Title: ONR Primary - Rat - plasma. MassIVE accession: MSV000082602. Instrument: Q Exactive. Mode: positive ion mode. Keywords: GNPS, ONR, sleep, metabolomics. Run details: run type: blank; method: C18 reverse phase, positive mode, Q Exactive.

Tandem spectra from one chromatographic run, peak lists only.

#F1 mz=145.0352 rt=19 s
62.9294:45 84.9598:171 97.0077:92 102.9701:40 116.9660:37 121.9661:259 122.0192:999 126.9554:49 130.9818:76

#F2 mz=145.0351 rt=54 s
62.9294:48 84.9598:198 97.0076:107 102.9701:55 103.9552:27 121.9661:250 122.0192:999 126.9559:36

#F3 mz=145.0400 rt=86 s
62.9295:40 84.9597:173 97.0076:86 102.9701:41 116.9661:31 121.9661:235 122.0192:999 126.9555:39

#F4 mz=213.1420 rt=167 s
84.9596:34 88.0759:75 90.9033:89 129.0475:27 131.9297:348 131.9742:21 141.0001:26 144.1669:20 145.0431:53 149.9404:999 167.9511:32 172.9557:37 173.0005:89 195.1306:42 213.1421:261

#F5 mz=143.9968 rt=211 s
62.9295:169 84.9598:779 97.0076:220 102.9702:173 103.9556:68 120.0236:423 120.9806:99 121.9661:944 122.0192:999

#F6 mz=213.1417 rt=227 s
88.0756:74 90.9032:71 129.0476:35 131.9297:313 131.9741:38 145.0428:68 149.9404:999 167.9500:55 173.0006:101 195.1311:38 197.1101:27 213.1421:252

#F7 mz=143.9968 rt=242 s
60.9581:33 62.9295:180 79.0179:70 84.9598:585 88.0231:41 97.0077:147 102.9703:167 103.9556:99 120.0236:287 120.9650:36 120.9806:65 121.9661:999 122.0192:817

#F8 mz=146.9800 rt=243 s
64.9277:174 105.9538:118 122.0192:53 123.9643:999 124.0150:316 128.9510:60 130.0285:60 142.0257:42 146.9805:24

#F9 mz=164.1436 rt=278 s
72.9374:73 79.1094:11 90.9477:19 100.0244:144 113.9637:213 118.0350:85 121.0887:28 123.9553:46 131.9743:109 139.9816:17 140.9725:51 140.9828:21 141.9796:23 142.0251:28 164.1435:999

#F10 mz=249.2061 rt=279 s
114.9816:214 208.9447:288 226.9545:999

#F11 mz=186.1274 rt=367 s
84.9595:118 88.0216:152 122.9641:123 186.1275:999

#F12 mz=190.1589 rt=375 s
105.9629:380 139.9819:77 149.0234:554 149.9403:78 149.9529:62 166.9430:64 166.9876:99 167.9505:255 167.9639:83 167.9769:177 190.1591:999

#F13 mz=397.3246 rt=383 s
88.9538:52 144.8561:70 379.3142:999 380.3195:101 397.3243:189

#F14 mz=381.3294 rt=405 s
57.9899:41 59.9006:36 80.9479:61 129.0478:101 145.0427:182 347.9254:46 381.3307:999

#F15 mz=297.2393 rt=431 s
54.0413:32 160.0573:35 224.9409:34 232.9283:165 250.9382:69 297.2392:999

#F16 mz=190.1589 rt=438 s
72.1041:36 104.8874:37 105.9629:240 139.9147:44 148.0858:40 149.0232:582 167.9514:137 167.9780:83 190.1590:999

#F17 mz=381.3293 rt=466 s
53.9798:16 80.9481:50 129.0479:177 136.9161:19 145.0428:221 151.0390:22 273.7933:22 363.3184:99 381.3294:999

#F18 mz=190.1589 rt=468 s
53.9556:25 105.9629:216 115.0025:33 127.8733:33 149.0231:370 149.9406:43 167.9509:55 190.1591:999

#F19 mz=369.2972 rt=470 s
56.9955:40 62.8993:41 80.9477:74 111.9237:40 225.1077:48 261.0008:51 313.3301:43 324.3265:174 355.1888:49 369.2975:999

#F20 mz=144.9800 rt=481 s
62.9294:206 103.9555:107 121.9661:999 144.9820:31

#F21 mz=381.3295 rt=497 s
66.0577:22 80.9479:112 102.8678:21 129.0478:224 145.0426:212 193.8393:28 201.8324:25 226.8958:25 363.3183:105 365.2979:37 381.3298:999

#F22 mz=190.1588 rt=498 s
53.9824:14 89.9947:16 105.9629:30 149.0232:194 167.0544:27 167.9509:23 168.1328:18 176.0039:18 190.1589:999

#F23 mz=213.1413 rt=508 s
88.0758:29 90.9031:90 129.0477:61 130.9327:45 131.9298:358 145.0429:107 148.9435:116 148.9691:68 149.9404:999 167.9504:78 172.9561:77 195.1313:51 213.1417:261

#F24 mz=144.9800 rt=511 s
62.9294:210 103.9555:123 121.9661:999 144.9820:29

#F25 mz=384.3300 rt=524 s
63.0504:47 80.9480:437 82.9449:75 92.0526:89 97.1013:54 277.6924:59 384.3288:999

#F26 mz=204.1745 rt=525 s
72.9373:82 90.9478:26 112.9666:73 113.9637:999 130.9776:41 131.9742:496 154.9901:92 204.1749:178

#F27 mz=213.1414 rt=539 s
88.0756:43 90.9033:141 129.0476:80 131.9297:369 145.0425:113 148.9435:45 149.9404:999 167.9508:73 172.9561:35 195.1310:61 213.1414:350

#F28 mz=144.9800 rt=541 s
62.9295:190 103.9556:131 121.9661:999 144.9822:29

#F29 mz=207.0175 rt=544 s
80.9480:47 113.9637:43 115.9641:999 116.9718:65 133.9746:375 156.9908:40 165.9910:64 184.0018:114

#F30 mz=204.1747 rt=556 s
72.9373:88 113.9637:999 131.9742:475 154.9900:52 204.1748:413

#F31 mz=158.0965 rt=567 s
102.0914:350 117.9592:101 122.0506:66 135.9705:75 158.0967:999

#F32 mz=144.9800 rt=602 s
62.9295:181 103.9556:102 121.9662:999 144.9822:25

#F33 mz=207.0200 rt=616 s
52.8975:21 62.0513:21 115.9640:999 116.9717:53 133.9745:295 136.0601:27 165.9908:105 184.0021:27

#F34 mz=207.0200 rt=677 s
115.9641:999 116.9717:25 133.9747:425 165.9912:68 184.0010:160

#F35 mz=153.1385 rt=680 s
79.0489:52 88.0041:95 89.0021:506 98.0072:353 100.0139:95 101.0108:66 109.0186:81 117.9597:81 129.9329:69 150.1799:50 153.1387:999

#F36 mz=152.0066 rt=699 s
88.0042:999 89.0019:191 97.0095:843 98.0071:89 100.0138:88 106.0142:53 111.0201:204 115.9639:243 133.9740:85 138.9800:112

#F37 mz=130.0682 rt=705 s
72.9374:14 74.0967:13 77.9988:18 78.0371:20 86.0064:21 87.0041:416 88.1121:13 89.0596:28 96.0093:60 106.0683:21 113.9636:152 130.0683:999

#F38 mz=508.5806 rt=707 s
57.0703:11 64.9441:13 71.0281:11 90.9767:105 158.9646:29 164.9359:16 173.9042:14 211.0792:13 256.2989:17 291.1313:14 508.5817:999

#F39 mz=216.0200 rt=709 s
80.9480:60 92.8999:60 133.9268:188 147.0387:35 148.9772:76 150.9414:34 150.9753:31 151.9377:489 160.9768:50 162.9927:87 164.9912:62 169.9487:54 174.9547:34 193.0032:999 194.0068:32 216.0197:117
